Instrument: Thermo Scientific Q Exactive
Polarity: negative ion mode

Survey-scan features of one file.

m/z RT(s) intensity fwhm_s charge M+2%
150.115 407 5.6e4 6 - -
221.154 408 1.6e5 36 - -
211.036 410 1.0e5 34 - -
147.012 410 4.5e4 16 - -
183.041 411 6.4e4 34 - -
219.140 413 1.1e5 26 - -
213.051 415 1.5e5 39 - -
89.043 417 1.5e5 45 - -
173.004 418 2.2e5 6 - -
187.039 418 1.7e5 55 - -
221.041 418 1.2e5 50 - -
219.142 420 1.0e5 23 - -
218.935 420 9.6e4 9 - -
189.036 420 6.2e4 62 - -
242.042 420 5.0e4 33 - -
220.031 421 2.8e5 47 - -
179.035 423 1.2e5 10 - -
218.933 423 1.1e5 39 - -
165.055 423 1.1e5 10 - -
274.048 424 9.2e4 6 - -
107.050 424 4.2e4 14 - -
296.617 425 9.6e4 7 - -
215.070 425 9.3e4 16 - -
123.048 425 6.1e4 45 - -
328.168 425 6.1e4 50 - -
188.023 425 5.7e4 29 - -
124.905 425 4.7e4 46 - -
223.038 425 4.5e4 46 - -
137.083 427 2.0e5 14 - -
391.070 427 1.8e5 14 1 33
323.011 427 1.0e5 55 - -
327.181 427 8.7e4 7 - -
179.094 427 6.9e4 17 - -
91.030 427 6.2e4 6 - -
108.057 427 5.5e4 13 - -
149.024 428 2.6e5 52 - -
241.030 428 1.3e5 12 - -
311.104 428 9.1e4 6 - -
243.046 428 7.8e4 9 - -
225.099 428 5.9e4 13 - -
123.858 428 5.5e4 46 - -
212.834 428 5.4e4 45 - -
252.054 430 3.3e5 7 - -
206.082 430 2.7e5 6 - -
192.066 430 1.8e5 6 - -
172.088 430 1.4e5 7 - -
216.078 430 1.3e5 7 - -
514.284 430 1.2e5 6 - -
558.333 430 1.2e5 6 - -
254.051 430 1.1e5 6 - -
578.301 430 9.2e4 6 - -
327.077 430 7.2e4 7 - -
251.115 430 6.2e4 14 - -
123.946 430 4.9e4 77 - -
224.165 431 1.7e5 10 - -
188.035 431 1.3e5 7 - -
147.066 431 1.2e5 13 - -
134.866 433 3.9e5 73 - -
271.041 433 5.7e4 7 - -
233.950 433 4.8e4 29 - -
840.002 434 2.1e5 30 - -
621.998 434 1.7e5 30 - -
596.495 434 1.7e5 32 - -
595.497 434 1.4e5 33 - -
178.051 434 1.1e5 7 - -
695.665 434 9.3e4 37 - -
328.983 434 9.0e4 33 - -
621.000 434 7.3e4 40 - -
180.946 434 6.6e4 33 - -
925.677 434 6.1e4 34 - -
944.510 434 4.2e4 7 - -
836.008 436 3.0e5 30 - -
730.002 436 1.3e5 27 1 -
624.994 436 1.3e5 46 - -
429.650 436 1.2e5 29 - -
944.010 436 1.2e5 34 1 73
568.995 436 1.0e5 30 - -
803.335 436 8.0e4 34 - -
257.093 436 6.7e4 6 - -
409.092 436 6.0e4 6 - -
764.005 436 4.7e4 10 - -
656.667 436 4.1e4 10 - -
172.098 437 4.6e5 9 - -
693.335 437 2.7e5 29 - -
696.664 437 2.6e5 30 - -
783.005 437 1.8e5 30 1 -
641.663 437 1.4e5 26 - -
130.087 437 1.0e5 9 - -
625.993 437 9.7e4 33 - -
786.999 437 8.7e4 30 - -
781.674 437 8.2e4 13 3 -
194.065 437 7.7e4 33 - -
675.002 437 7.5e4 27 - -
925.011 437 6.6e4 13 - -
567.997 437 6.0e4 34 - -
841.334 437 5.1e4 7 - -
463.487 437 4.4e4 27 - -
695.998 438 3.8e5 30 - -
597.494 438 1.9e5 31 - -
835.009 438 1.1e5 30 - -
541.495 438 9.8e4 29 - -
499.988 438 9.6e4 24 - -
730.668 438 9.4e4 33 - -
767.335 438 9.2e4 17 - -
675.668 438 7.9e4 27 - -
571.990 438 7.8e4 30 - -
478.659 438 5.7e4 24 - -
661.993 438 5.5e4 16 - -
733.996 438 5.3e4 14 - -
837.672 438 4.9e4 30 - -
358.480 438 4.6e4 30 - -
978.681 438 4.1e4 13 - -
605.662 440 8.5e4 26 - -
197.958 440 6.8e4 34 - -
257.924 440 6.5e4 36 - -
589.326 440 6.1e4 17 - -
229.955 440 4.4e4 32 - -
382.984 440 4.3e4 21 - -
694.001 441 3.4e5 30 1 -
623.996 441 2.1e5 33 - -
785.001 441 2.0e5 33 1 -
359.978 441 1.6e5 31 - -
425.657 441 1.3e5 27 - -
412.981 441 1.2e5 30 - -
176.952 441 1.1e5 36 - -
642.995 441 1.0e5 24 - -
801.338 441 9.2e4 29 - -
874.005 441 8.9e4 30 - -
486.495 441 8.0e4 29 - -
606.993 441 7.5e4 27 - -
694.334 441 6.4e4 30 - -
623.330 441 5.8e4 23 - -
979.345 441 5.7e4 27 - -
691.339 441 5.1e4 24 - -
799.342 441 5.1e4 23 - -
534.323 441 4.8e4 21 - -
259.920 441 4.6e4 26 - -
408.987 443 4.8e5 29 - -
381.487 443 4.4e5 30 - -
332.478 443 4.0e5 31 - -
438.484 443 2.4e5 30 - -
444.656 443 2.3e5 29 - -
326.487 443 2.1e5 31 - -
836.673 443 2.0e5 31 - -
274.482 443 1.9e5 29 - -
481.322 443 1.7e5 29 - -
622.997 443 1.6e5 36 - -
413.980 443 1.5e5 27 - -
140.922 443 1.3e5 34 - -
837.505 443 1.3e5 24 - -
142.918 443 1.3e5 27 - -
70.926 443 1.2e5 34 - -
439.483 443 1.2e5 29 - -
676.999 443 1.2e5 30 1 86
276.931 443 1.1e5 39 - -
692.004 443 1.1e5 27 - -
640.332 443 1.0e5 14 - -
802.004 443 1.0e5 30 - -
72.923 443 9.6e4 33 - -
195.888 443 9.5e4 34 - -
872.674 443 9.4e4 33 - -
330.980 443 7.0e4 27 - -
819.671 443 6.3e4 21 - -
945.342 443 6.2e4 10 - -
839.503 443 6.2e4 42 - -
729.335 443 5.8e4 36 - -
424.991 443 5.8e4 22 - -
555.322 443 5.7e4 24 - -
249.977 443 5.6e4 29 - -
626.991 443 5.4e4 24 - -
511.998 443 4.9e4 19 - -
978.013 443 4.6e4 7 - -
465.651 443 4.5e4 21 - -
917.511 443 4.2e4 14 - -
497.659 444 4.4e5 29 1 -
694.667 444 3.9e5 30 - -
410.984 444 3.8e5 30 - -
437.486 444 3.6e5 30 - -
352.989 444 2.9e5 30 - -
516.657 444 2.2e5 29 - -
838.670 444 1.9e5 30 - -
551.327 444 1.8e5 27 - -
409.320 444 1.4e5 27 - -
406.990 444 1.3e5 29 - -
463.654 444 1.2e5 27 - -
658.665 444 1.1e5 29 - -
872.008 444 9.7e4 19 - -
678.330 444 9.5e4 30 - -
873.339 444 9.3e4 27 - -
834.011 444 9.1e4 31 - -
356.483 444 8.5e4 29 - -
834.675 444 7.1e4 29 - -
447.984 444 6.8e4 26 - -
875.337 444 6.5e4 21 - -
546.487 444 6.4e4 29 - -
926.342 444 6.0e4 26 - -
390.987 444 5.7e4 20 - -
411.983 446 4.3e5 29 - -
488.492 446 3.7e5 30 - -
466.983 446 2.4e5 31 - -
697.329 446 2.2e5 27 - -
551.993 446 2.1e5 30 - -
553.324 446 1.9e5 29 - -
519.986 446 1.4e5 33 - -
598.492 446 1.3e5 32 - -
570.992 446 1.3e5 29 - -
518.655 446 1.3e5 26 - -
800.672 446 1.2e5 27 - -
462.323 446 1.1e5 29 - -
659.330 446 1.0e5 30 - -
360.977 446 9.9e4 29 - -
659.996 446 9.7e4 29 - -
493.485 446 9.4e4 30 - -
190.054 446 8.3e4 6 - -
696.996 446 8.1e4 26 - -
587.328 446 7.2e4 26 - -
392.984 446 7.1e4 14 - -
768.000 446 6.8e4 26 - -
501.319 446 6.0e4 16 - -
728.005 446 5.5e4 14 - -
943.344 446 5.5e4 36 - -
273.484 446 5.4e4 16 - -
593.500 446 4.7e4 23 - -
496.993 447 2.5e5 30 - -
552.659 447 2.3e5 27 - -
304.978 447 1.4e5 30 - -
542.493 447 1.4e5 32 - -
545.489 447 9.9e4 31 - -
196.063 447 9.8e4 33 - -
433.492 447 9.6e4 27 - -
594.498 447 8.8e4 31 - -
927.673 447 7.1e4 24 - -
657.334 447 6.4e4 29 - -
549.996 447 5.9e4 30 - -
693.668 447 5.8e4 26 - -
566.998 447 5.3e4 26 - -
572.989 447 5.1e4 27 - -
286.912 447 4.5e4 20 - -
679.661 447 4.4e4 14 - -
532.992 447 4.1e4 17 - -
731.999 448 1.3e5 27 - -
461.658 448 8.6e4 20 - -
942.014 448 7.6e4 27 1 -
164.035 448 7.4e4 9 - -
781.008 448 5.9e4 34 - -
600.489 448 5.9e4 37 - -
440.481 448 5.9e4 29 - -
838.337 448 5.7e4 27 - -
540.496 448 5.2e4 26 - -
639.000 448 5.0e4 20 - -
490.489 450 4.4e5 30 - -
491.488 450 3.6e5 30 - -
838.005 450 3.6e5 33 1 -
465.984 450 2.5e5 30 - -
837.007 450 2.4e5 30 3 -
492.486 450 2.1e5 30 - -
380.489 450 2.0e5 30 - -
446.652 450 1.9e5 27 - -
487.493 450 1.9e5 30 - -
481.988 450 1.5e5 27 - -
458.995 450 1.5e5 32 - -
640.998 450 1.4e5 26 - -
550.662 450 1.4e5 27 - -
447.318 450 1.4e5 27 - -
479.991 450 1.3e5 27 - -
544.490 450 1.3e5 30 - -
660.662 450 1.1e5 29 - -
569.994 450 1.1e5 30 - -
697.995 450 1.1e5 33 - -
604.996 450 1.1e5 24 - -
840.668 450 1.0e5 26 - -
196.973 450 1.0e5 36 - -
170.024 450 9.5e4 33 - -
386.480 450 9.3e4 30 - -
329.981 450 8.7e4 30 - -
495.662 450 8.6e4 23 - -
676.333 450 8.6e4 36 - -
231.992 450 8.5e4 7 - -
430.316 450 8.0e4 21 - -
802.670 450 8.0e4 31 - -
483.319 450 7.8e4 21 - -
129.940 450 7.8e4 31 - -
661.328 450 7.7e4 27 - -
836.506 450 7.6e4 23 - -
841.999 450 7.5e4 33 - -
927.008 450 7.4e4 32 - -
254.970 450 7.3e4 30 - -
731.333 450 7.1e4 30 - -
604.330 450 7.0e4 26 - -
728.670 450 6.9e4 26 3 -
980.010 450 6.9e4 23 - -
980.677 450 6.8e4 20 - -
800.007 450 6.7e4 27 - -
201.967 450 6.3e4 34 - -
764.006 450 5.8e4 9 - -
947.006 450 5.5e4 26 - -
835.508 450 5.4e4 17 - -
944.676 450 5.3e4 27 - -
247.981 450 5.1e4 11 - -
622.662 450 5.1e4 13 - -
644.326 450 4.7e4 16 - -
870.677 450 4.4e4 7 - -
489.491 451 4.4e5 30 - -
384.483 451 4.0e5 30 - -
435.489 451 3.6e5 30 - -
426.988 451 2.8e5 29 - -
500.987 451 2.6e5 29 - -
445.321 451 2.6e5 29 - -
385.481 451 2.5e5 29 - -
517.323 451 2.5e5 29 - -
434.490 451 2.3e5 30 - -
513.995 451 1.7e5 33 - -
443.990 451 1.7e5 29 - -
543.492 451 1.4e5 30 - -
553.990 451 1.4e5 27 - -
783.671 451 1.4e5 29 - -
333.477 451 1.3e5 29 - -
677.664 451 1.2e5 27 - -
765.337 451 1.1e5 24 - -
766.669 451 9.5e4 16 - -
443.324 451 9.4e4 27 - -
464.320 451 9.2e4 29 - -
658.000 451 9.1e4 30 - -
599.491 451 8.1e4 36 - -
838.504 451 8.0e4 34 - -
586.662 451 7.4e4 16 - -
871.342 451 7.0e4 33 - -
643.660 451 6.9e4 27 - -
392.318 451 6.9e4 24 - -
732.664 451 6.2e4 29 - -
928.339 451 6.0e4 13 - -
764.671 451 6.0e4 36 - -
944.509 451 5.9e4 16 - -
804.665 451 5.4e4 19 - -
165.078 451 5.2e4 13 - -
110.917 453 4.1e5 30 - -
300.984 453 2.0e5 30 - -
426.322 453 2.0e5 29 - -
178.949 453 1.5e5 44 - -
782.340 453 1.1e5 36 - -
72.962 453 1.0e5 33 - -
479.325 453 9.0e4 26 - -
588.660 453 8.8e4 27 - -
502.318 453 8.6e4 29 - -
118.001 453 5.8e4 29 - -
981.341 453 5.6e4 9 - -
112.914 453 5.2e4 24 - -
699.327 453 5.1e4 9 - -
467.982 453 5.0e4 27 - -
198.062 453 4.6e4 29 - -
448.650 453 4.3e4 14 - -
436.487 454 4.3e5 30 - -
302.981 454 4.1e5 29 - -
695.332 454 4.0e5 30 1 -
252.973 454 3.6e5 31 - -
427.654 454 3.0e5 29 - -
275.481 454 2.8e5 30 - -
276.479 454 2.6e5 30 - -
445.987 454 2.3e5 29 - -
480.657 454 1.7e5 29 - -
839.337 454 1.7e5 31 - -
501.653 454 1.7e5 29 - -
784.337 454 1.6e5 29 - -
405.992 454 1.5e5 29 - -
514.661 454 1.3e5 19 3 -
459.994 454 1.3e5 30 - -
482.654 454 1.2e5 24 - -
408.655 454 1.2e5 26 - -
766.002 454 1.1e5 30 - -
606.328 454 1.0e5 23 - -
835.342 454 1.0e5 31 1 -
278.476 454 9.5e4 32 - -
411.317 454 9.2e4 26 - -
786.334 454 8.6e4 27 - -
874.671 454 8.0e4 27 - -
194.976 454 7.7e4 36 - -
639.667 454 7.5e4 33 - -
468.980 454 6.1e4 30 - -
497.991 454 6.0e4 23 - -
876.002 454 5.8e4 29 - -
607.659 454 5.7e4 27 - -
146.967 456 3.6e5 31 - -
428.319 456 2.2e5 29 - -
277.478 456 1.8e5 30 - -
692.670 456 1.7e5 29 - -
496.327 456 1.5e5 29 - -
307.974 456 1.3e5 33 - -
518.987 456 1.3e5 30 3 -
70.965 456 1.3e5 27 - -
141.030 456 1.2e5 26 - -
143.028 456 1.2e5 27 - -
222.077 456 1.2e5 9 - -
642.329 456 1.1e5 29 - -
140.923 456 1.1e5 23 - -
785.668 456 1.1e5 30 - -
143.970 456 8.9e4 31 - -
698.660 456 8.3e4 29 - -
141.973 456 8.2e4 30 - -
231.953 456 7.8e4 31 - -
183.999 456 7.7e4 57 - -
